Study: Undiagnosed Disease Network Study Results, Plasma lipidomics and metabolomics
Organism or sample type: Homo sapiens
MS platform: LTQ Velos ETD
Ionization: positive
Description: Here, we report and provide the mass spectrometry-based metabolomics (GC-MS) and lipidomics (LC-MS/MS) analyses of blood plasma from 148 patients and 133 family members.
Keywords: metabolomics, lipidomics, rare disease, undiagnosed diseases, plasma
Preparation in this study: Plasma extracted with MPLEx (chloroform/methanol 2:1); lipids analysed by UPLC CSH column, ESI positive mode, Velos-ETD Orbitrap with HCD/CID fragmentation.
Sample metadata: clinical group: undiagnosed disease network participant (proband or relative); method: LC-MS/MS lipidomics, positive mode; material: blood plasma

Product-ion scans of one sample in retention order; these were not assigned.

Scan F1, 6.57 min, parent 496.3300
104.1212:11 105.1152:4 184.0635:37 185.0912:14 186.1256:6 476.5817:6 477.3571:100 478.3176:86

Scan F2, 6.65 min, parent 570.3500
184.0648:19 185.0529:5 551.3875:100 552.3320:45

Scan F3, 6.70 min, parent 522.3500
184.0735:100 185.0771:38 186.0779:26

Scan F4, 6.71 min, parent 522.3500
184.0880:67 185.0471:29 186.0710:20 503.4510:10 504.3992:100

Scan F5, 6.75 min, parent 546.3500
104.1069:45 105.1102:14 184.0736:100 185.0772:33 186.0779:20 527.3334:5 528.3362:12 546.3457:48

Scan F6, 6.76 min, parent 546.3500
184.0849:30 185.0484:9 527.4003:100 528.3494:67

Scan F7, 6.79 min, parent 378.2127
83.0409:6 85.1171:7 97.0938:29 99.0845:48 111.0951:13 115.0638:29 123.1142:19 141.1259:25 142.1741:11 157.1481:28 248.1537:34 318.2477:15 324.2879:6 332.3162:11 342.2837:23 343.3006:11 360.3761:100 361.2765:36

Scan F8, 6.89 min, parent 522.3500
104.1069:43 105.1102:14 184.0735:100 185.0771:39 186.0778:27 504.3360:12 522.3461:27

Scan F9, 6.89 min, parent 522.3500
184.0534:25 185.0808:9 186.1116:6 502.4450:5 503.4434:28 504.3526:100

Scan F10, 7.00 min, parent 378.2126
95.1174:14 97.1329:37 99.0681:52 113.0374:25 115.1419:32 123.1219:23 141.1088:15 142.0556:9 157.0155:22 191.2232:9 248.1837:24 290.2739:13 301.1429:8 318.2818:19 343.2809:18 359.4043:17 360.4185:100 361.2263:75

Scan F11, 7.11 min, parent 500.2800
337.2743:4 439.2227:14 457.2333:100 500.2764:15

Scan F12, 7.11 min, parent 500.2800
439.2651:100 457.2546:83 482.3235:20 483.3239:4

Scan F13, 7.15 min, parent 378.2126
97.1126:27 99.0588:67 101.0898:30 111.0470:27 113.0996:43 115.0864:59 123.0429:32 139.0437:16 141.1197:19 155.0206:13 157.1005:23 195.0541:13 248.0411:31 289.2928:12 342.3383:15 343.0663:23 360.2581:100 361.1707:82

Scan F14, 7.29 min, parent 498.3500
184.0735:100 185.0772:40 186.0777:31

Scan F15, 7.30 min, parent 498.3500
184.0426:91 185.0570:38 186.0882:21 479.4314:50 480.3899:100 481.0795:4

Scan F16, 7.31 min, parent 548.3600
104.1068:45 105.1101:13 184.0735:100 185.0771:39 186.0777:24 530.3525:14 548.3611:48

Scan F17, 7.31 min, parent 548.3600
184.0516:31 185.0670:10 529.4123:100 530.3687:80

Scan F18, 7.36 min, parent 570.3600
184.0294:16 510.3224:9 511.3390:4 552.3986:100 553.4329:19

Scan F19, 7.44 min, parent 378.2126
95.1202:20 97.1196:29 99.1290:39 101.0637:25 111.1304:25 113.0804:32 115.1129:39 123.1105:21 141.1695:20 155.1045:19 157.0943:44 171.1090:15 248.1152:38 318.1980:17 319.3871:14 343.2100:22 360.3257:100 361.2332:73

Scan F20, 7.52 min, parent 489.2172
147.0208:15 321.0289:60 377.0916:100 433.1544:27 489.2167:48

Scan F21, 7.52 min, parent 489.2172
377.1080:47 433.1613:100

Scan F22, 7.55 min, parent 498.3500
104.1070:41 105.1102:12 184.0737:100 185.0773:36 186.0780:21 479.3325:4 480.3355:9 498.3468:20

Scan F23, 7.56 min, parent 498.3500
104.1170:6 184.0942:25 185.0997:7 479.3993:100 480.3723:40

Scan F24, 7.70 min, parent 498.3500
104.0986:8 184.0812:24 185.0838:11 186.0671:6 478.4655:6 479.4087:55 480.3641:100

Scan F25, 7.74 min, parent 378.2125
97.0641:40 99.0453:53 111.1379:24 113.1336:36 115.1234:35 123.0610:19 125.1423:11 137.0464:13 139.0967:14 141.1759:23 142.1490:16 157.1830:24 166.1977:9 248.2126:43 317.7048:12 343.2426:10 360.2379:97 361.1921:100

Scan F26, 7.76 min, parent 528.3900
104.1069:42 184.0735:100 510.3829:11 528.3937:37

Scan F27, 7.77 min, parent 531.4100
104.1070:48 105.1102:15 184.0737:100 185.0773:35 186.0780:23 513.3956:18 531.4058:78

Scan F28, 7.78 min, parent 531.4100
184.0730:30 185.0720:10 186.0782:5 511.5409:5 512.4802:76 513.4559:100

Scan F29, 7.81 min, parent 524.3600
184.0681:27 185.0631:10 186.0856:5 504.4435:5 505.4459:58 506.4087:100

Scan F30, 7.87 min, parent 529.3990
104.1069:38 105.1102:9 184.0736:100 185.0773:21 512.3928:11
